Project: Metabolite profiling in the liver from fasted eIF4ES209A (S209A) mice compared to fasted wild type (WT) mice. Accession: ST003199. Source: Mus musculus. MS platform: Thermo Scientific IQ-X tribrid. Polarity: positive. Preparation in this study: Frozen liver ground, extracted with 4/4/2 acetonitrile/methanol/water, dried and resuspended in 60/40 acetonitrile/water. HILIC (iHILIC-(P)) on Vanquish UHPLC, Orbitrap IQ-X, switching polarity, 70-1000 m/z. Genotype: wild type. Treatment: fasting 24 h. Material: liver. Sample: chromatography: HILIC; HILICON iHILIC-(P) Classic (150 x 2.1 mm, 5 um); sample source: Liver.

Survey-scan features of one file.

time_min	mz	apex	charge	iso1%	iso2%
1.49	393.286	1.8e6	1	17	-
1.49	464.283	1.2e6	1	31	-
1.49	331.205	1.2e6	-	-	-
1.49	376.260	1.2e6	1	22	-
1.49	482.405	9.9e5	1	25	-
1.49	438.379	9.3e5	-	-	-
1.49	394.353	7.9e5	-	-	-
1.49	526.432	7.8e5	1	18	-
1.49	570.458	7.1e5	1	20	-
1.49	500.304	6.4e5	-	-	-
1.49	482.294	5.9e5	1	39	-
1.49	517.330	5.8e5	-	-	-
1.49	614.484	5.4e5	1	26	-
1.49	89.730	4.9e5	-	-	-
1.49	793.556	4.6e5	1	53	-
1.49	279.159	4.5e5	-	-	-
1.49	377.327	4.4e5	-	-	-
1.49	124.087	4.4e5	-	-	-
1.49	350.327	4.3e5	-	-	-
1.52	806.569	4.3e7	1	50	24
1.52	832.584	7.6e6	1	50	-
1.52	834.599	6.1e6	1	43	16
1.52	810.598	4.5e6	1	51	17
1.52	830.569	2.1e6	1	54	-
1.52	89.618	1.0e6	-	-	-
1.52	820.584	4.9e5	1	61	-
1.56	236.113	7.2e5	-	-	-
1.56	86.951	5.7e5	-	-	-
1.56	84.396	4.5e5	-	-	-
1.59	758.569	6.2e7	1	46	17
1.59	782.569	3.1e7	1	47	-
1.59	756.553	1.2e7	1	45	-
1.59	780.553	5.7e6	1	49	-
1.59	786.598	4.5e6	1	45	13
1.59	804.553	2.7e6	1	50	-
1.59	84.286	1.0e6	-	-	-
1.59	744.553	9.5e5	1	42	27
1.59	86.952	6.5e5	-	-	-
1.59	772.584	5.4e5	1	36	-
1.59	770.568	5.2e5	1	41	-
1.59	86.953	5.0e5	-	-	-
1.59	778.538	4.8e5	1	59	-
1.59	84.398	4.7e5	-	-	-
1.59	89.730	4.3e5	-	-	-
1.61	732.553	1.9e6	1	44	-
1.61	730.538	1.4e6	1	46	-
1.61	361.274	1.1e6	1	27	-
1.61	754.538	9.0e5	1	42	-
1.61	89.619	7.8e5	-	-	-
1.61	84.396	6.1e5	-	-	-
1.61	228.196	5.6e5	-	-	-
1.61	570.282	4.7e5	1	30	-
1.64	603.293	1.1e6	1	36	10
1.64	734.567	7.7e5	1	40	10
1.64	621.303	7.0e5	1	31	10
1.64	245.186	6.1e5	-	-	-
1.64	89.620	5.1e5	-	-	-
1.66	279.093	2.7e7	1	19	2
1.66	531.310	3.9e6	1	30	-
1.66	514.283	3.1e6	1	28	-
1.66	583.324	1.6e6	1	27	7
1.66	226.180	1.5e6	1	13	-
1.66	84.285	1.4e6	-	-	-
1.66	557.179	1.3e6	-	-	-
1.66	244.191	1.2e6	1	18	-
1.66	496.273	9.9e5	1	30	-
1.66	601.335	6.1e5	1	27	6
1.68	295.088	7.8e5	1	21	-
1.68	650.439	7.6e5	1	35	9
1.68	555.293	6.6e5	1	30	-
1.68	287.215	4.3e5	1	18	-
1.71	703.575	4.4e6	1	42	11
1.71	180.102	1.1e6	1	9	-
1.71	595.349	1.1e6	1	42	15
1.71	701.559	8.2e5	1	44	-
1.71	231.170	6.6e5	-	-	-
1.71	146.117	6.4e5	-	-	-
1.71	188.074	6.2e5	-	-	-
1.71	689.559	4.9e5	1	44	-
1.71	277.078	4.2e5	-	-	-
1.73	526.293	7.5e6	1	29	4
1.73	502.293	4.0e6	1	29	-
1.73	176.074	1.9e6	-	-	-
1.73	580.361	8.1e5	1	26	-
1.73	216.196	7.5e5	-	-	-
1.73	476.374	5.8e5	1	36	-
1.73	594.377	4.6e5	1	39	-
1.76	482.324	4.2e6	1	26	5
1.76	480.309	3.5e6	1	25	-
1.76	454.389	2.7e6	1	29	-
1.76	452.374	1.3e6	1	29	-
1.76	432.281	8.7e5	1	20	-
1.76	476.307	6.0e5	1	18	-
1.76	164.074	4.5e5	-	-	-
1.78	533.326	1.2e7	1	31	4
1.78	428.374	7.4e6	1	27	4
1.78	480.278	6.0e6	1	28	3
1.78	516.299	4.6e6	1	30	4
1.78	498.289	3.7e6	1	30	3
1.78	478.293	2.6e6	1	26	-
1.78	462.268	2.4e6	1	30	-
1.78	450.358	7.7e5	1	29	-
1.78	203.139	4.5e5	-	-	-
1.80	426.358	1.6e7	1	27	-
1.80	448.342	7.9e6	1	30	-
1.80	446.327	1.3e6	1	31	-
1.80	552.402	1.0e6	1	32	-
1.80	388.255	1.0e6	1	21	-
1.80	550.386	7.8e5	1	38	-
1.80	969.584	6.2e5	1	53	-
1.80	414.358	5.6e5	1	34	-
1.83	568.340	3.0e7	1	31	7
1.83	400.342	2.2e7	1	25	3
1.83	424.343	1.7e7	1	26	-
1.83	454.293	8.9e6	1	22	4
1.83	538.387	2.1e6	1	30	8
1.83	144.982	2.0e6	-	-	-
1.83	422.327	1.4e6	1	24	-
1.83	233.915	1.2e6	-	-	-
1.83	235.913	1.1e6	-	-	-
1.83	344.228	1.1e6	1	14	-
1.83	177.112	1.0e6	-	-	-
1.83	146.980	8.8e5	-	-	-
1.83	548.370	5.1e5	1	42	-
1.83	324.846	4.6e5	-	-	-
1.85	524.371	8.8e7	1	29	5
1.85	544.340	2.7e7	1	31	10
1.85	300.290	8.5e5	1	21	-
1.85	300.202	7.1e5	-	-	-
1.85	230.248	5.0e5	-	-	-
1.85	184.073	4.7e5	-	-	-
1.85	283.175	4.7e5	-	-	-
1.85	282.279	4.2e5	-	-	-
1.88	522.355	3.0e7	1	28	-
1.88	398.327	5.0e6	1	23	-
1.88	542.324	1.1e6	1	37	-
1.90	520.340	8.2e7	1	28	-
1.90	510.355	5.7e6	1	29	5
1.90	496.373	1.5e6	1	28	-
1.90	396.311	1.4e6	1	24	-
1.92	239.149	1.3e6	-	-	-
1.92	371.327	7.9e5	1	27	-
1.92	508.340	6.9e5	1	29	-
1.95	496.340	3.1e8	1	27	5
1.95	991.671	2.4e7	1	53	17
1.95	372.311	4.1e6	1	28	4
1.95	518.323	3.3e6	1	32	-
1.95	124.084	1.5e6	-	-	-
1.95	548.300	6.2e5	1	41	-
1.95	478.330	5.6e5	-	-	-
1.95	110.185	5.4e5	-	-	-
1.95	394.295	4.6e5	1	30	-
1.97	494.324	1.1e7	1	24	-
1.97	370.296	3.8e6	1	19	-
1.97	162.058	2.8e6	-	-	-
1.97	482.324	2.7e6	1	27	5
1.97	482.360	2.2e6	1	28	8
1.97	989.655	1.6e6	1	56	-
1.97	707.427	6.7e5	1	27	-
1.97	444.369	4.5e5	1	35	-
2.00	442.353	1.4e6	1	30	-
2.00	368.280	1.2e6	-	-	-
2.00	534.296	4.3e5	-	-	-
2.02	195.123	5.3e6	1	9	-
2.02	343.296	4.7e6	1	20	2
2.02	468.309	1.9e6	1	25	-
2.02	440.337	1.2e6	1	27	-
2.02	540.366	5.8e5	1	33	-
2.05	344.280	2.1e6	1	21	-
2.05	298.347	6.7e5	1	23	-
2.05	295.165	4.7e5	-	-	-
2.07	416.337	1.8e6	1	27	4
2.07	453.344	5.1e5	1	27	-
2.09	149.074	4.0e6	1	5	5
2.09	261.127	1.6e6	1	13	-
2.09	279.137	1.4e6	1	11	-
2.09	414.322	1.4e6	1	26	-
2.09	342.264	1.2e6	1	21	-
2.09	443.233	1.1e6	1	29	5
2.09	182.092	6.9e5	-	-	-
2.09	130.086	6.0e5	-	-	-
2.09	446.399	5.2e5	1	32	-
2.12	134.081	1.4e6	1	5	-
2.12	426.322	7.1e5	1	28	-
2.12	272.041	7.0e5	-	-	-
2.12	412.306	5.5e5	1	29	-
2.12	200.128	5.1e5	-	-	-
2.12	233.150	4.8e5	1	24	-
2.12	116.071	4.3e5	-	-	-
2.14	151.096	4.5e6	-	-	-
2.14	227.175	4.3e6	1	12	-
2.14	316.248	2.2e6	1	18	-
2.14	388.306	1.4e6	1	24	-
2.14	89.060	6.0e5	-	-	-
2.14	302.215	6.0e5	-	-	-
2.14	168.123	5.8e5	-	-	-
2.17	386.291	2.2e6	1	21	-
2.17	384.275	2.0e6	1	24	-
2.17	229.155	1.5e6	1	12	-
2.17	226.180	1.1e6	1	12	45
2.17	314.233	1.1e6	-	-	-
2.17	148.043	1.1e6	-	-	-
2.17	300.199	5.8e5	-	-	-
2.17	564.295	4.5e5	1	27	-
2.19	124.087	2.3e6	1	6	-
2.19	274.184	1.8e6	1	14	5
2.19	360.275	9.2e5	1	20	-
2.19	253.118	5.4e5	-	-	-
2.22	247.167	6.7e6	1	11	1
2.22	288.217	1.6e6	1	16	-
2.22	206.139	1.1e6	1	8	-
2.22	170.118	5.9e5	-	-	-
2.22	358.259	4.6e5	1	19	-
2.22	305.161	4.5e5	1	15	-
2.32	120.066	1.2e6	1	4	2
2.45	123.051	8.6e5	-	-	-
2.45	214.253	5.2e5	1	13	-
2.48	123.055	1.7e8	1	0	-
2.48	124.059	1.2e7	1	3	-
2.48	298.097	5.4e6	1	12	4
2.48	101.071	5.0e5	-	-	-
2.48	80.049	4.7e5	-	-	-
2.50	161.092	2.8e6	1	6	-
2.50	144.065	9.5e5	1	6	7
2.50	189.123	5.0e5	1	10	-
2.56	139.050	1.0e7	1	6	-
2.56	121.040	2.7e6	1	6	-
2.61	153.066	9.5e6	1	7	-
2.61	154.050	7.6e5	1	6	-
2.63	146.027	2.4e6	1	5	4
2.63	147.076	4.4e5	1	6	-
2.66	219.134	9.7e5	1	10	-
2.69	168.066	1.9e6	1	7	4
2.69	226.180	7.1e5	1	14	-
2.69	170.093	5.1e5	1	7	28
2.69	167.093	5.0e5	1	7	-
2.69	150.055	4.8e5	1	8	-
2.71	124.087	1.9e6	-	-	-
2.71	248.169	9.1e5	1	8	2
2.71	169.061	9.0e5	1	7	-
2.71	150.058	5.4e5	-	-	-
2.71	215.139	5.4e5	1	11	-
2.74	231.134	6.2e5	1	10	-
2.82	260.186	2.0e6	1	13	-
2.85	250.094	3.6e7	1	11	1
2.85	461.182	1.1e6	1	20	4
2.85	148.043	6.5e5	1	5	4
2.85	251.091	4.2e5	-	-	-
3.00	134.027	3.8e6	1	4	4
3.00	132.066	7.3e5	1	5	-
3.03	88.022	5.1e5	-	-	-
3.05	210.135	1.1e6	1	9	-
3.08	134.081	4.4e6	1	5	-
3.08	368.353	5.1e5	1	23	-
3.08	130.086	4.9e5	1	5	-
3.10	212.102	2.3e6	1	7	-
3.10	172.097	4.8e5	1	8	-
3.13	189.124	1.3e6	1	8	-
3.13	241.204	4.4e5	2	35	-
3.15	217.119	1.7e6	1	10	2
3.15	98.071	4.3e5	-	-	-
3.18	190.108	2.5e6	1	8	-
3.23	150.113	2.0e6	1	6	-
3.28	246.170	3.5e6	1	9	-
3.38	220.118	1.7e7	1	10	1
3.38	242.100	5.1e5	1	10	-
3.38	203.110	4.7e5	1	9	-
3.38	284.332	4.7e5	-	-	-
3.48	203.103	6.7e5	1	9	-
3.50	247.167	4.8e6	-	-	-
3.50	171.077	4.3e6	1	6	-
3.50	230.085	1.3e6	1	11	5
3.50	171.149	1.1e6	1	12	-
3.50	162.076	8.5e5	1	7	-
3.50	234.077	6.6e5	1	8	5
3.50	101.071	4.8e5	-	-	-
3.50	125.071	4.3e5	1	8	12
3.53	180.033	9.9e5	1	6	6
3.53	207.124	6.6e5	1	12	-
3.53	230.140	6.1e5	-	-	-
3.53	478.322	5.4e5	1	32	8
3.53	199.181	4.3e5	1	14	-
3.55	240.102	9.2e6	1	15	1
3.55	165.114	7.7e5	1	7	-
3.55	122.081	6.1e5	-	-	-
3.58	251.078	3.1e6	1	10	-
3.58	137.046	1.9e6	1	4	-
3.58	90.091	5.5e5	-	-	-
3.68	377.146	5.6e5	1	18	-
3.71	115.087	1.7e6	1	5	-
3.73	136.062	1.5e6	-	-	-
3.81	232.154	1.9e7	1	11	1
3.81	268.091	6.8e5	-	-	-
3.81	130.086	5.7e5	1	8	-
3.84	212.095	1.4e7	-	-	-
3.84	479.192	3.5e6	1	21	3
3.86	268.104	1.2e8	1	11	1
3.86	214.091	6.1e5	1	9	-
3.89	136.062	1.4e7	1	5	-
3.89	180.102	1.1e6	1	9	-
3.89	210.134	5.2e5	-	-	-
3.94	141.066	8.7e6	1	6	-
3.94	257.113	1.0e6	1	11	-
3.94	95.060	8.1e5	1	5	-
3.99	114.066	2.4e7	1	5	-
4.02	227.125	2.3e6	1	8	-
4.02	88.076	4.7e5	1	5	-
4.02	325.154	4.4e5	1	12	-
4.12	124.087	1.4e6	-	-	-
4.12	130.050	5.0e5	1	5	-
4.17	276.127	1.1e6	1	13	5
4.17	130.123	6.2e5	1	7	-
4.20	104.071	2.4e6	1	4	-
4.20	328.140	2.1e6	1	17	2
4.20	173.067	1.0e6	1	6	-
4.20	213.099	9.6e5	-	-	-
4.20	166.072	8.9e5	1	6	-
4.20	271.093	8.0e5	1	10	-
4.20	122.081	6.1e5	-	-	-
4.20	194.085	5.9e5	1	11	-
4.20	146.118	4.3e5	1	6	-
4.22	250.094	5.1e5	1	10	-
4.25	294.155	2.5e6	1	11	2
4.25	234.077	2.2e6	1	6	4
4.27	250.051	1.0e6	1	7	-
4.27	276.144	5.7e5	1	12	-
4.32	158.118	6.6e6	1	9	-
4.38	260.150	2.0e6	1	13	1
4.43	218.139	2.7e7	1	11	1
4.46	137.046	3.9e7	1	6	-
4.46	302.125	2.3e6	1	12	-
4.46	138.043	5.0e5	1	5	-
4.46	273.085	4.2e5	1	13	-
4.48	166.086	4.7e7	1	10	-
4.48	120.081	1.4e7	1	8	-
4.48	187.108	6.2e5	1	9	-
4.48	149.060	4.3e5	1	9	-
4.48	132.102	4.2e5	-	-	-
4.51	159.028	9.2e5	1	5	-
4.51	175.002	5.3e5	1	6	6
4.53	217.119	5.8e5	1	20	-
4.56	171.113	3.1e6	1	8	-
4.56	229.155	7.2e5	1	12	-
4.56	226.180	6.0e5	1	14	-
4.61	104.071	2.3e6	1	5	-
4.61	234.077	6.2e5	-	-	-
4.61	194.085	5.8e5	1	9	-
4.61	191.103	5.1e5	-	-	-
4.64	212.095	1.3e7	1	7	4
4.64	362.087	5.0e5	1	11	-
4.66	198.087	1.5e7	1	9	-
4.66	219.098	1.2e6	1	8	-
4.69	240.090	1.4e6	1	8	3
4.69	200.128	4.8e5	1	10	-
4.74	144.102	1.1e7	1	8	-
4.77	233.113	1.3e6	1	10	-
4.77	112.051	9.8e5	1	4	-
4.79	276.181	9.6e5	1	14	-
4.82	141.066	1.3e6	1	7	-
4.82	144.982	8.3e5	-	-	-
4.82	122.081	5.5e5	-	-	-
4.84	211.069	3.8e6	1	7	-
4.84	227.043	8.6e5	1	7	7
4.87	172.061	7.2e6	1	7	1
4.87	130.050	7.0e6	1	5	1
4.87	171.077	1.4e6	1	7	-
4.87	84.044	9.5e5	1	4	-
4.87	129.066	6.5e5	1	5	-
4.90	189.087	2.9e7	1	8	1
4.95	359.104	6.6e6	1	12	4
4.95	256.097	4.4e5	1	17	-
4.97	132.102	5.2e7	1	0	-
4.97	86.096	1.7e7	1	6	-
4.97	133.105	3.8e6	1	2	-
4.97	244.112	1.0e6	1	9	4
5.00	262.165	3.4e6	1	13	-
5.00	162.076	1.7e6	1	6	-
5.02	280.139	7.3e5	-	-	-
5.05	118.081	1.8e6	-	-	-
5.05	118.080	6.1e5	-	-	-
5.08	118.086	2.9e8	1	0	-
5.08	119.090	1.8e7	-	-	-
5.08	235.179	5.5e5	-	-	-
5.10	235.165	8.6e7	1	10	1
5.10	321.202	7.4e6	1	14	-
5.10	118.093	9.8e5	3	15	-
5.10	352.245	9.1e5	-	-	-
5.10	118.082	9.0e5	-	-	-
5.10	257.147	5.4e5	-	-	-
5.10	118.078	4.8e5	-	-	-
5.15	204.123	1.1e8	1	9	1
5.15	118.088	5.7e6	-	-	-
5.15	120.090	1.2e6	-	-	-
5.18	137.046	2.6e7	1	5	-
5.18	269.088	5.8e6	1	10	2
5.18	537.169	9.3e5	1	26	-
5.18	204.112	8.1e5	-	-	-
5.18	204.134	8.0e5	-	-	-
5.18	204.132	7.2e5	-	-	-
5.18	291.070	4.4e5	-	-	-
